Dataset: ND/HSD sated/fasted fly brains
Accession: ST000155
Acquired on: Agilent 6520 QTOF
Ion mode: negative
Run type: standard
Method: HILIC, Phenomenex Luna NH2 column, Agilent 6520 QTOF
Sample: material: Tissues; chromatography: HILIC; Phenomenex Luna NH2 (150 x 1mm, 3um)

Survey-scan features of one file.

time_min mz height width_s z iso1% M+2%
27.25 398.863 7.6e3 140 1 23 -
27.25 476.840 6.7e3 333 - - -
27.25 499.842 1.9e3 76 - - -
27.27 535.809 3.9e3 435 - - -
27.27 312.903 3.9e3 128 - - -
27.27 192.904 3.0e3 241 - - -
27.27 235.181 2.1e3 42 - - -
27.27 138.936 1.7e3 43 - - -
27.29 440.872 6.0e3 102 - - -
27.30 475.842 8.7e3 388 - - -
27.34 210.924 5.6e3 68 - - -
27.34 176.045 1.7e3 80 - - -
27.39 208.935 8.7e3 94 1 14 -
27.39 255.233 3.8e3 27 - - -
27.39 176.047 1.8e3 19 - - -
27.40 412.825 5.7e3 312 - - -
27.40 579.815 2.7e3 307 - - -
27.40 157.123 2.1e3 102 - - -
27.40 281.249 1.9e3 16 - - -
27.42 248.973 1.9e4 38 1 4 -
27.42 399.863 1.9e3 48 - - -
27.45 477.840 1.8e3 104 - - -
27.47 265.148 7.3e3 18 1 14 9
27.49 288.910 3.5e3 146 1 18 -
27.55 413.875 1.8e3 7 - - -
27.57 283.266 1.7e3 22 - - -
27.64 364.890 1.6e3 159 - - -
27.65 286.912 7.3e3 164 - - -
27.72 477.840 1.7e3 114 - - -
27.75 520.846 1.5e3 61 1 26 -
27.80 413.825 1.6e3 9 - - -
27.99 265.148 2.8e3 129 - - -
28.07 192.903 1.7e3 16 - - -
28.20 255.235 1.5e3 11 - - -
28.22 318.888 1.7e3 35 - - -
28.27 194.940 1.6e3 9 - - -
28.45 413.862 1.6e3 8 - - -
28.57 192.903 1.6e3 143 - - -
28.62 257.925 1.5e3 22 - - -
28.65 194.941 1.6e3 11 - - -
28.90 248.974 2.8e3 28 - - -
28.97 214.913 1.5e3 77 - - -
29.24 257.924 1.7e3 101 - - -
29.27 233.923 2.2e3 10 - - -
29.27 415.874 1.5e3 78 - - -
29.37 533.812 1.5e3 106 - - -
29.40 116.963 1.5e3 94 - - -
29.47 293.891 1.6e3 33 - - -
29.55 439.876 1.5e3 65 - - -
29.64 458.829 1.7e3 144 - - -
29.64 318.888 1.6e3 133 - - -
29.74 194.938 1.8e3 130 - - -
29.90 370.868 2.2e3 138 - - -
29.95 517.848 1.5e3 13 - - -
30.07 234.922 1.9e3 10 - - -
30.14 312.904 2.1e3 10 - - -
30.29 265.149 1.8e3 80 - - -
30.50 176.045 2.1e3 111 - - -
30.52 283.264 1.5e3 97 - - -
30.72 234.923 1.9e3 180 - - -
30.72 208.070 1.7e3 164 - - -
30.75 176.045 1.9e3 30 - - -
30.82 457.831 1.7e3 113 - - -
30.89 194.938 1.6e3 117 - - -
30.92 285.099 1.4e3 75 - - -
30.95 208.068 1.7e3 26 - - -
31.07 210.925 3.1e3 105 - - -
31.10 274.881 1.5e3 112 - - -
31.24 176.047 1.8e3 12 - - -
31.30 208.070 1.7e3 41 - - -
31.35 270.884 1.5e3 10 - - -
31.59 1041.042 2.2e3 232 - - -
31.59 288.910 1.9e3 84 - - -
31.60 116.963 1.5e3 38 - - -
31.77 210.923 2.8e3 19 - - -
31.85 192.903 1.6e3 85 - - -
31.99 210.923 2.7e3 17 - - -
31.99 208.071 1.7e3 6 - - -
32.09 412.824 1.9e3 139 - - -
32.15 285.100 1.5e3 93 - - -
32.32 255.233 2.2e3 161 - - -
32.54 283.264 1.5e3 122 - - -
32.60 473.845 2.1e3 72 - - -
32.72 288.909 1.9e3 9 - - -
32.85 288.908 1.7e3 12 - - -
32.99 210.927 2.5e3 7 - - -
33.29 956.974 2.2e3 187 - - -
33.32 476.842 1.9e3 6 - - -
33.34 285.099 1.4e3 16 - - -
33.47 414.875 1.9e3 11 - - -
33.57 473.845 1.8e3 109 - - -
33.87 398.865 2.1e3 26 1 32 -
33.95 208.070 2.0e3 203 - - -
33.97 283.264 1.7e3 67 - - -
34.05 156.946 1.6e3 36 - - -
34.09 476.840 2.1e3 115 - - -
34.45 194.941 1.8e3 8 - - -
34.52 233.924 2.4e3 163 - - -
34.52 270.881 1.7e3 224 - - -
34.55 192.903 1.6e3 106 - - -
34.67 143.107 1.7e3 84 - - -
34.69 968.000 1.6e3 176 - - -
34.70 285.099 1.8e3 85 - - -
34.74 288.909 2.0e3 178 - - -
34.84 352.857 1.5e3 95 - - -
34.92 283.264 1.5e3 115 - - -
34.99 194.938 1.9e3 168 - - -
35.00 156.946 1.8e3 66 - - -
35.02 352.856 1.4e3 32 - - -
35.07 255.233 2.7e3 83 - - -
35.09 285.097 1.6e3 4 - - -
35.44 210.924 2.7e3 67 - - -
35.44 174.954 1.7e3 7 - - -
35.67 285.100 1.7e3 87 - - -
35.74 208.070 1.7e3 35 - - -
36.05 210.927 2.2e3 10 - - -
36.05 247.048 1.5e3 22 - - -
36.17 194.938 1.6e3 53 - - -
36.29 234.925 1.5e3 7 - - -
36.39 456.834 1.5e3 15 - - -
